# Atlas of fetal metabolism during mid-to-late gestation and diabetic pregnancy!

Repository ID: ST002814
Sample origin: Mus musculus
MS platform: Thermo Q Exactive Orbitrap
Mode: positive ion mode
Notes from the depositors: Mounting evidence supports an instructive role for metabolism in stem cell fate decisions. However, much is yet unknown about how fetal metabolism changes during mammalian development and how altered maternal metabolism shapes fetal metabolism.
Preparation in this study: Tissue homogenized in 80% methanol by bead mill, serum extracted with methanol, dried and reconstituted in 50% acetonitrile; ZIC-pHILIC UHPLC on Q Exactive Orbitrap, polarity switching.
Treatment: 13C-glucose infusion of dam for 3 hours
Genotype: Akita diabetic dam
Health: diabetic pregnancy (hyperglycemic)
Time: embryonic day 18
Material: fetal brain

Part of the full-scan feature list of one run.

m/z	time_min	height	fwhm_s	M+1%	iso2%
249.0366	6.82	4.0e4	19	-	-
287.1345	6.82	3.8e4	16	-	-
308.1636	6.82	3.8e4	16	-	-
219.0971	6.82	3.6e4	16	-	-
290.0630	6.82	2.7e4	13	-	-
395.1319	6.82	2.3e4	13	-	-
211.1002	6.82	2.1e4	19	-	-
128.0706	6.82	2.0e4	32	-	-
732.5507	6.82	1.9e4	29	-	-
120.0531	6.88	2.1e5	13	-	-
120.0473	6.88	1.9e5	19	-	-
120.0714	6.88	1.6e5	25	-	-
198.0426	6.88	1.4e5	19	-	-
234.0666	6.88	1.3e5	19	-	-
300.1283	6.88	1.3e5	19	-	-
292.1021	6.88	1.1e5	19	-	-
174.0759	6.88	1.1e5	16	-	-
235.0695	6.88	9.9e4	19	-	-
181.0330	6.88	9.4e4	19	-	-
219.0262	6.88	9.3e4	41	-	-
239.1231	6.88	9.1e4	13	-	-
236.0727	6.88	8.7e4	22	-	-
188.1027	6.88	8.3e4	28	-	-
401.2133	6.88	8.0e4	19	-	-
202.0681	6.88	7.9e4	29	-	-
213.0845	6.88	7.5e4	16	-	-
380.1503	6.88	7.5e4	16	-	-
330.1385	6.88	7.3e4	25	-	-
411.1602	6.88	6.8e4	16	-	-
232.0425	6.88	5.6e4	38	-	-
346.1236	6.88	4.6e4	13	-	-
234.0967	6.88	4.6e4	19	-	-
187.1074	6.88	4.0e4	22	-	-
487.2784	6.88	2.5e4	13	-	-
393.1161	6.88	2.4e4	13	-	-
238.0795	6.88	2.2e4	13	-	-
212.0124	6.93	2.3e5	28	-	-
121.0627	6.93	2.1e5	19	-	-
358.1964	6.93	1.6e5	19	-	-
279.0469	6.93	1.6e5	16	-	-
212.1796	6.93	1.4e5	41	-	-
212.1053	6.93	1.4e5	41	-	-
213.0939	6.93	1.0e5	16	-	-
290.1340	6.93	1.0e5	16	-	-
219.0472	6.93	1.0e5	13	-	-
186.1065	6.93	8.9e4	41	-	-
84.0449	6.93	8.6e4	19	-	-
474.1604	6.93	7.0e4	13	-	-
148.0601	6.93	7.0e4	19	-	-
396.1277	6.93	6.8e4	13	-	-
266.0832	6.93	6.4e4	16	-	-
308.0903	6.93	5.4e4	44	-	-
311.1075	6.93	5.0e4	26	-	-
327.1026	6.93	4.3e4	16	-	-
332.1459	6.93	4.2e4	13	-	-
195.0876	6.93	4.2e4	215	-	-
212.1114	6.93	3.8e4	32	-	-
392.1200	6.93	3.5e4	16	-	-
124.0969	6.93	1.8e4	32	-	-
385.1531	6.99	1.9e5	16	-	-
223.0808	6.99	1.6e5	19	-	-
269.1324	6.99	1.5e5	16	-	-
209.0724	6.99	1.2e5	16	-	-
302.1340	6.99	1.1e5	19	-	-
86.0605	6.99	9.1e4	47	-	-
189.0866	6.99	8.9e4	16	-	-
328.1134	6.99	8.8e4	16	-	-
250.1498	6.99	8.4e4	16	-	-
120.0768	6.99	7.1e4	16	-	-
120.0554	6.99	6.8e4	19	-	-
240.1072	6.99	5.3e4	19	-	-
203.1023	6.99	4.7e4	10	-	-
158.0810	6.99	4.3e4	41	-	-
469.1968	7.04	2.3e5	12	-	-
446.1578	7.04	2.1e5	21	-	-
361.0865	7.04	2.0e5	12	-	-
98.9836	7.04	1.3e5	12	-	-
86.0960	7.04	1.1e5	12	-	-
71.0728	7.04	7.7e4	12	-	-
158.1537	7.04	5.6e4	19	-	-
228.1227	7.04	3.6e4	44	-	-
104.1074	7.08	2.3e5	16	-	-
184.0729	7.08	2.2e5	22	-	-
284.0791	7.08	2.1e5	21	-	-
486.2199	7.08	1.6e5	12	-	-
283.1092	7.08	1.3e5	16	-	-
383.0858	7.08	1.0e5	22	-	-
71.0719	7.08	4.5e4	12	-	-
309.1285	7.14	2.1e5	46	-	-
110.0715	7.14	1.2e5	16	-	-
495.1081	7.19	1.5e5	12	-	-
301.1265	7.24	1.8e5	18	-	-
90.0781	7.24	1.2e5	24	-	-
257.0796	7.29	2.4e5	21	-	-
263.1895	7.29	1.7e5	12	-	-
90.0329	7.29	1.6e5	27	-	-
468.1077	7.33	2.1e5	15	-	-
127.0191	7.33	2.0e5	30	-	-
503.0597	7.33	1.7e5	12	-	-
90.0461	7.33	1.5e5	33	-	-
91.2859	7.33	1.4e5	18	-	-
126.0412	7.39	2.1e5	18	-	-
249.1553	7.39	1.7e5	24	-	-
90.0642	7.39	9.7e4	24	-	-
250.9933	7.44	1.4e5	12	-	-
647.1331	7.44	1.2e5	18	-	-
87.0556	7.44	1.1e5	30	-	-
84.0445	7.49	2.2e5	18	-	-
235.0413	7.49	2.1e5	18	-	-
598.0982	7.49	1.6e5	18	-	-
914.1421	7.49	9.4e4	12	-	-
129.0658	7.54	2.3e5	21	-	-
378.1146	7.54	9.4e4	15	-	-
101.0713	7.59	2.1e5	24	-	-
367.1493	7.59	1.0e5	12	-	-
349.1168	7.59	9.7e4	24	-	-
186.1059	7.59	8.9e4	12	-	-
73.7901	7.59	8.1e4	12	-	-
110.0715	7.64	1.9e5	27	-	-
177.0390	7.64	1.9e5	21	-	-
358.1636	7.64	1.2e5	18	-	-
170.0921	7.64	9.5e4	42	-	-
413.0882	7.69	1.4e5	15	-	-
104.0805	7.69	1.2e5	18	-	-
434.1425	7.69	7.1e4	12	-	-
419.1089	7.69	5.7e4	12	-	-
433.1050	7.74	1.8e5	15	-	-
250.1392	7.74	1.5e5	12	-	-
229.0848	7.74	1.4e5	15	-	-
231.0642	7.74	6.2e4	12	-	-
220.0811	7.74	4.5e4	12	-	-
266.1227	7.79	2.0e5	18	-	-
104.0552	7.79	1.6e5	12	-	-
152.0729	7.79	1.2e5	9	-	-
330.0721	7.79	8.5e4	42	-	-
361.1819	7.79	8.4e4	12	-	-
87.0228	7.79	7.4e4	15	-	-
273.0744	7.79	7.4e4	18	-	-
86.0516	7.79	7.1e4	24	-	-
342.2013	7.79	6.9e4	15	-	-
86.0393	7.79	6.5e4	15	-	-
89.0705	7.79	6.4e4	15	-	-
146.1650	7.79	4.7e4	39	-	-
391.1371	7.84	2.1e5	18	-	-
291.0842	7.84	2.0e5	27	-	-
270.0637	7.84	1.3e5	33	-	-
523.1462	7.84	1.0e5	15	-	-
595.1575	7.84	9.8e4	18	51	-
293.1337	7.84	9.3e4	12	-	-
615.1732	7.84	7.3e4	15	-	-
227.1132	7.84	6.9e4	18	-	-
267.1262	7.84	6.4e4	12	-	-
296.0900	7.84	5.2e4	18	-	-
233.0764	7.84	5.1e4	12	-	-
104.0660	7.89	1.8e5	21	-	-
293.0909	7.89	1.4e5	27	-	-
98.9834	7.89	1.4e5	12	-	-
319.1256	7.89	1.3e5	15	-	-
305.1006	7.89	1.1e5	24	-	-
397.1566	7.89	8.9e4	21	-	-
503.1292	7.89	8.7e4	14	-	-
264.0894	7.89	4.8e4	15	-	-
435.1267	7.94	2.1e5	18	34	22
198.0524	7.94	1.6e5	21	-	-
175.0711	7.94	1.3e5	24	-	-
184.0337	7.94	1.2e5	24	-	-
104.0623	7.94	8.0e4	30	-	-
431.1173	7.94	7.2e4	12	-	-
425.0430	7.94	5.8e4	18	-	-
128.0705	7.94	5.7e4	27	-	-
331.0691	7.94	5.0e4	21	-	-
148.1086	7.98	1.9e5	18	-	-
339.1071	7.98	1.9e5	18	-	-
477.1600	7.98	1.6e5	18	-	-
339.1420	7.98	1.6e5	24	-	-
315.1424	7.98	1.5e5	24	-	-
287.1360	7.98	1.5e5	21	-	-
104.0771	7.98	1.2e5	30	-	-
367.3215	7.98	1.0e5	18	-	-
203.1138	7.98	9.7e4	18	-	-
149.0571	7.98	9.1e4	24	-	-
149.0432	7.98	8.7e4	18	-	-
238.0446	7.98	7.0e4	30	-	-
80.9732	7.98	6.8e4	24	-	-
441.1472	7.98	6.6e4	21	-	-
150.0468	7.98	6.2e4	27	-	-
686.1947	7.98	5.6e4	11	-	-
150.1150	7.98	5.5e4	18	-	-
148.0853	7.98	4.1e4	21	-	-
102.0553	8.03	2.4e5	24	-	-
156.0417	8.03	1.5e5	21	-	-
550.2047	8.03	1.4e5	12	-	-
389.1202	8.03	1.1e5	18	-	-
222.0287	8.03	1.1e5	24	-	-
86.0958	8.03	7.7e4	15	-	-
421.1104	8.03	6.9e4	21	-	-
91.2859	8.03	6.7e4	33	-	-
163.1326	8.03	6.5e4	39	-	-
175.1079	8.03	6.1e4	24	-	-
91.7838	8.03	5.7e4	15	-	-
